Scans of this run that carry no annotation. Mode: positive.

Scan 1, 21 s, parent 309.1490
219.0146 100%
95.0470 58%
182.0804 53%
221.0275 50%
237.0279 48%
130.0481 44%
165.0508 42%
170.0371 33%
165.0687 31%
161.0894 31%
174.9863 31%
202.0160 31%
132.0941 30%
192.0234 30%
136.0763 29%
147.0397 29%
175.0289 29%
292.1064 29%

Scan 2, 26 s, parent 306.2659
147.0733 100%
175.0703 93%
219.1311 90%
288.1548 56%
146.1000 53%
129.0223 42%
201.1294 41%
290.1573 38%
289.0737 35%
202.1233 34%
160.1311 34%
170.0603 32%
230.1119 31%
159.0878 30%
233.0917 30%
157.0569 30%
220.0905 30%
270.1442 27%

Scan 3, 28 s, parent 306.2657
175.0693 100%
219.1315 39%
147.0733 36%
176.0704 18%
132.1010 17%
123.0272 16%
102.0544 16%
140.0878 15%
215.0512 15%
229.1351 13%
245.7449 13%
105.8994 12%
122.0404 12%
220.1349 12%
261.0002 12%
201.1226 12%
148.0764 11%
153.0106 11%

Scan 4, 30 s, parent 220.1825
218.1053 100%
132.0952 45%
173.1281 37%
214.2318 34%
176.1178 33%
201.1146 33%
169.0860 31%
174.0982 28%
176.8739 24%
178.0030 24%
177.1174 14%

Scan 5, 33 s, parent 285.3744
194.0025 100%
211.1268 98%
243.2183 90%
214.0046 88%
143.9696 87%
282.9490 85%
94.0832 82%
132.1648 80%
245.9318 78%
180.9245 77%
177.1677 75%
261.1221 75%
283.2135 75%
211.1065 73%
245.1834 73%
171.1335 72%
191.1776 72%
242.9422 72%

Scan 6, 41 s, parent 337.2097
145.9629 100%
303.1870 81%
238.0114 73%
206.0260 69%
248.0490 68%
244.9373 63%
319.2418 34%
223.0196 24%
274.1751 10%
294.7578 10%

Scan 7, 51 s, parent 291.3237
160.1311 100%
158.1154 21%
140.1065 20%
199.0626 20%
209.1135 20%
153.0843 19%
206.0546 19%
207.7576 19%
171.0997 18%
218.9259 18%
209.0473 17%
212.1863 16%
142.1418 15%
225.1224 14%
204.0202 12%
253.2943 11%
201.0073 10%
233.1462 9%

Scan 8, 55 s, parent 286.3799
266.1526 100%
232.1083 88%
269.2814 80%
226.0669 79%
266.8835 79%
267.2607 77%
271.1917 77%
239.0255 75%
131.0012 73%
135.1184 73%
180.9968 70%
131.1648 66%
196.1732 66%
284.2661 64%
97.0634 62%
263.0163 62%
112.9887 61%
269.0235 61%

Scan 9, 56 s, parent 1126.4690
205.0965 100%
188.0671 67%
922.0223 54%
146.0711 41%
357.9496 32%
202.1091 28%
677.1398 26%
1120.7804 26%
565.6627 24%
718.7375 22%
769.9778 22%
998.2875 22%
790.0001 19%
200.2576 19%
796.3438 18%
923.0264 18%
205.9461 18%
921.4645 18%

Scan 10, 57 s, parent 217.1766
131.0213 100%
200.9510 77%
139.0299 72%
138.0603 64%
160.9656 62%
177.0036 61%
205.0932 56%
157.0853 54%
128.9794 52%
155.0653 51%
98.9704 44%
199.0880 44%

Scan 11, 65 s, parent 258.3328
165.8031 100%
131.0030 95%
240.2422 84%
185.1538 76%
256.2545 75%
241.1313 71%
107.0821 67%
243.0229 53%
183.2337 49%
190.1007 47%
166.9812 40%
135.1092 36%

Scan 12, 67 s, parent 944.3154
747.2502 100%
649.7921 95%
380.8976 86%
616.3413 77%
454.7659 75%
249.0621 74%
612.8636 70%
770.3750 68%
736.7352 63%
515.7872 58%
911.4945 56%
821.8577 54%
905.8982 46%
360.9259 40%
883.4368 40%
835.1682 33%
659.2097 32%
144.8495 11%

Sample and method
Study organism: Homo sapiens
MS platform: maXis
Title: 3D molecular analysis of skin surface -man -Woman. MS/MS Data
